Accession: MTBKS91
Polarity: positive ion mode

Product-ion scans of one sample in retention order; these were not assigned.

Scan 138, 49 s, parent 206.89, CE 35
mz: [122.92]
y: [1000]

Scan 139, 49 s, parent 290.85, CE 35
mz: [123.00, 206.85, 214.97]
y: [29, 1000, 12]

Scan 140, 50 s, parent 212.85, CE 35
mz: [126.96, 195.02, 196.00, 212.94]
y: [35, 192, 1000, 40]

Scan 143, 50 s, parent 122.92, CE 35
mz: [55.07, 72.99, 81.43, 82.09, 84.85, 90.55, 92.62, 95.51, 96.99, 98.61, 99.96, 100.96, 102.09, 104.41, 105.19, 106.03, 110.91, 113.56]
y: [42, 31, 93, 54, 44, 33, 23, 80, 75, 13, 73, 17, 197, 536, 119, 14, 21, 1000]

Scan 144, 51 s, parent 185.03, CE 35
mz: [167.03, 167.99]
y: [1000, 194]

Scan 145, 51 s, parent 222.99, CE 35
mz: [94.93, 162.97, 164.02, 205.00, 205.99]
y: [18, 52, 22, 1000, 14]

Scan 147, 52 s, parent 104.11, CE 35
mz: [60.01, 86.03, 86.99]
y: [119, 396, 1000]

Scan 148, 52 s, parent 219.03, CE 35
mz: [189.12, 191.13, 200.93, 202.27]
y: [1000, 93, 348, 372]

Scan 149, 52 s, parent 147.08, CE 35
mz: [101.11, 130.04]
y: [19, 1000]

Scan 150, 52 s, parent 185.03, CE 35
mz: [167.00, 167.99]
y: [1000, 192]

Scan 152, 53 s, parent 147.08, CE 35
mz: [101.05, 129.98]
y: [16, 1000]

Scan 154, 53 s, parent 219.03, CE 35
mz: [87.73, 95.93, 141.35, 200.91, 202.10]
y: [406, 361, 316, 564, 1000]

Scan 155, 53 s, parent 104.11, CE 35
mz: [58.04, 60.07, 85.99, 86.97]
y: [17, 67, 367, 1000]

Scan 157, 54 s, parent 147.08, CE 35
mz: [100.99, 130.02]
y: [19, 1000]

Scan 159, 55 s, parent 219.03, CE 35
mz: [134.06, 148.09, 160.26, 183.98, 189.27, 191.16, 198.06, 201.32]
y: [210, 335, 797, 1000, 267, 139, 815, 991]

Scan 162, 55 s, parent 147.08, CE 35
mz: [101.04, 130.04]
y: [19, 1000]

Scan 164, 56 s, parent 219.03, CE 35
mz: [82.90, 89.92, 97.08, 112.06, 129.97, 155.04, 156.21, 163.03, 171.04, 172.39, 173.06, 183.95, 189.05, 191.22, 201.34, 202.16]
y: [78, 64, 73, 160, 92, 92, 931, 134, 394, 352, 248, 889, 127, 1000, 799, 657]

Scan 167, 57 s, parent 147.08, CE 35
mz: [100.98, 130.02]
y: [16, 1000]

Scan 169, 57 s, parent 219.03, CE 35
mz: [72.07, 86.09, 90.11, 97.06, 97.76, 98.44, 112.00, 129.16, 130.18, 134.08, 156.13, 172.96, 184.16, 189.37, 191.03, 200.01, 201.23, 202.18]
y: [502, 144, 365, 155, 76, 76, 89, 190, 153, 81, 333, 686, 328, 100, 370, 109, 1000, 616]

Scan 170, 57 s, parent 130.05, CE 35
mz: [83.98, 101.98]
y: [1000, 63]

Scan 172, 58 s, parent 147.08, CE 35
mz: [101.14, 130.04]
y: [15, 1000]

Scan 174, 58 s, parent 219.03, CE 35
mz: [72.05, 73.00, 85.96, 89.92, 98.16, 112.14, 130.09, 155.15, 156.06, 159.26, 166.17, 173.18, 175.27, 184.05, 191.08, 201.09, 202.08, 210.09]
y: [230, 106, 168, 84, 108, 102, 292, 89, 285, 104, 74, 225, 78, 498, 761, 624, 1000, 150]

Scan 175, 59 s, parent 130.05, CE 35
mz: [83.99, 101.98]
y: [1000, 41]

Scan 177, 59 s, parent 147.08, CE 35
mz: [101.05, 130.01]
y: [17, 1000]

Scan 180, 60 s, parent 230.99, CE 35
mz: [98.98, 134.90, 148.96, 171.14, 176.03, 214.08]
y: [257, 455, 251, 181, 382, 1000]

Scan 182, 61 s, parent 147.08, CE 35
mz: [101.06, 130.05]
y: [18, 1000]

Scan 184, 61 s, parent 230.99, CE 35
mz: [84.89, 130.25, 187.08, 195.26, 213.25]
y: [447, 384, 1000, 426, 440]

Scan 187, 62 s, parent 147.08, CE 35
mz: [101.03, 130.14]
y: [15, 1000]

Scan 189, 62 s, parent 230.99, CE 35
mz: [83.94, 86.24, 102.09, 173.04, 183.12, 186.21, 187.27, 189.32, 194.88, 203.23, 213.16, 214.26]
y: [427, 309, 489, 600, 243, 456, 394, 794, 395, 488, 1000, 243]

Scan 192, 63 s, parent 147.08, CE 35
mz: [101.05, 130.01]
y: [20, 1000]
